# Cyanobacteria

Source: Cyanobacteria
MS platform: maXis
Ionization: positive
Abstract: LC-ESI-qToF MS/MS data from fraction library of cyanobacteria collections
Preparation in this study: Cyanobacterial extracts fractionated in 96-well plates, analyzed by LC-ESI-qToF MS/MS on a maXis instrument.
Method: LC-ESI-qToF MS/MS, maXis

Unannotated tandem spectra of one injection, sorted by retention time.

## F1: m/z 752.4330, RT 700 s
strong (>30%): 137.025 363.091 481.158 482.163 549.238 587.297 689.315 707.326 708.329 709.338 715.329 748.320 749.323 750.324

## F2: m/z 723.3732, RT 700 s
strong (>30%): 405.124 629.317 685.245 686.242 721.305
medium (5-30%): 305.082 361.128 397.154 509.243 510.242 557.199 587.318 685.286 720.292

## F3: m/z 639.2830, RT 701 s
strong (>30%): 159.054 173.031 255.158 281.162 304.179 335.094 364.844 535.220 567.156 567.263 570.183 637.135 637.201 637.302

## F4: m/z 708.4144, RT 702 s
strong (>30%): 705.311 706.317
medium (5-30%): 150.086 175.024 411.170 425.147 552.183 589.262 629.325 631.337 663.274 673.298 704.305 705.132

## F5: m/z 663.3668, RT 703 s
strong (>30%): 158.917 165.116 172.088 217.038 226.887 265.893 348.163 362.818 369.139 407.096 430.792 594.125 661.171 661.290

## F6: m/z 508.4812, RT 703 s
strong (>30%): 127.017 172.068 216.862 226.889 256.223 343.115 371.076 437.114 438.104 441.166 442.171 469.192 505.150 506.429

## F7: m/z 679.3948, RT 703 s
strong (>30%): 109.074 151.031 160.076 186.068 226.885 411.170 425.156 542.772 614.169 645.307 649.317 675.422 677.224 677.247

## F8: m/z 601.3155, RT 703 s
strong (>30%): 129.947 189.036 226.888 234.100 365.124 375.238 430.785 463.076 543.291 543.379 564.695 598.249 598.731 599.308

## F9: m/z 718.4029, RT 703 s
strong (>30%): 226.883 715.325 716.324
medium (5-30%): 177.038 207.082 301.129 347.154 447.777 517.229 559.218 685.279 703.285 715.223 716.230

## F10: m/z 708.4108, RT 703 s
strong (>30%): 705.303 706.305
medium (5-30%): 153.083 451.189 495.123 495.196 496.131 496.216 589.254 639.229 645.303 649.337 663.266 689.297

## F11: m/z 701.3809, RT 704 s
strong (>30%): 158.917 172.973 226.885 313.123 359.054 362.818 413.181 427.158 430.793 447.121 498.759 698.297 698.787 699.271

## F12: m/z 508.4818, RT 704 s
strong (>30%): 133.946 141.009 311.068 317.909 344.121 352.248 385.174 439.118 441.176 442.164 447.251 469.199 470.964 505.381

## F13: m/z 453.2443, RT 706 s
strong (>30%): 156.107 175.033 187.034 227.155 385.171 386.128 437.402 451.205 451.252
medium (5-30%): 200.236 239.229 348.163 389.157 450.250

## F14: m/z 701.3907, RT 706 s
strong (>30%): 226.948 362.917 426.269 430.908 566.892 698.488 698.980 699.466 699.504 699.516 701.394
medium (5-30%): 359.153 446.269 697.442

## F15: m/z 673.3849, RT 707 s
strong (>30%): 138.135 158.964 362.923 603.434 649.803 669.462 669.967 670.407 670.454 670.509 671.389 671.485 671.591 673.380

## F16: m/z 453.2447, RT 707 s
strong (>30%): 187.034 451.212 451.240 453.244
medium (5-30%): 127.144 201.039 228.267 296.296 329.156 352.303 385.233 407.353 413.251 436.403

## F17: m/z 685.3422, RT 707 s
strong (>30%): 683.433
medium (5-30%): 149.131 179.147 203.104 343.216 415.875 450.980 515.898 540.416 631.456 631.495 681.605 682.433 682.522

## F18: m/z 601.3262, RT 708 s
strong (>30%): 129.985 158.961 174.123 226.947 330.247 351.217 421.248 475.300 476.298 598.474 598.895 599.267 599.326 599.462

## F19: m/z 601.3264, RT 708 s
strong (>30%): 123.099 213.122 226.948 229.220 265.180 309.203 319.120 323.196 362.926 473.307 475.301 573.017 599.348 599.757

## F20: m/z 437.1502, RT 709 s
strong (>30%): 177.109 243.940 270.311 273.063 305.095 369.197 371.142 394.981 417.327 434.281 434.358 434.387 435.293 435.320

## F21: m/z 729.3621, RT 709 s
strong (>30%): 669.478 727.459
medium (5-30%): 226.955 455.275 615.440 663.497 670.490 685.436 686.435 699.491 701.473 725.532 726.555 727.550

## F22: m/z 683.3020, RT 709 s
strong (>30%): 150.125 158.966 287.145 299.164 319.248 347.159 381.234 393.278 446.232 494.568 613.337 679.942 681.377 681.456

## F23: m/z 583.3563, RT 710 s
strong (>30%): 158.965 177.114 216.104 226.953 254.284 263.250 265.962 282.313 284.307 329.245 541.435 580.641 581.368 581.445

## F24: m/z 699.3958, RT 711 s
strong (>30%): 426.271
medium (5-30%): 226.951 277.083 311.295 417.275 418.273 427.275 430.915 566.915 633.507 635.528 683.523 697.439 699.401

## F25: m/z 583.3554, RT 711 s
strong (>30%): 226.949 282.316 329.243 330.246 492.556 541.438 542.436 580.499 580.636 581.357
medium (5-30%): 90.977 406.228 581.439 581.641

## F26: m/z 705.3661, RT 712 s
strong (>30%): 158.965 226.949 362.925 430.914 498.904 688.508 701.532 703.487
medium (5-30%): 363.191 389.284 419.285 521.399 702.388 702.537

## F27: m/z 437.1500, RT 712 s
strong (>30%): 107.082 197.969 205.081 273.054 283.184 320.861 355.217 368.980 371.163 423.324 434.204 435.216 435.272 435.326

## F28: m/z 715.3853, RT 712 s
strong (>30%): 413.300 712.584 713.509 713.598
medium (5-30%): 161.137 329.206 430.903 519.374 631.462 649.519 653.482 712.470 712.509 713.438

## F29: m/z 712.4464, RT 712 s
strong (>30%): 135.117 137.061 163.074 175.151 215.099 242.916 547.364 631.510 649.503 653.492 709.478 709.556 710.488 710.575

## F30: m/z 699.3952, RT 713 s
strong (>30%): 417.274 426.273 427.275
medium (5-30%): 158.963 226.947 277.077 305.247 362.929 418.280 430.912 695.495 697.448 697.538 697.654
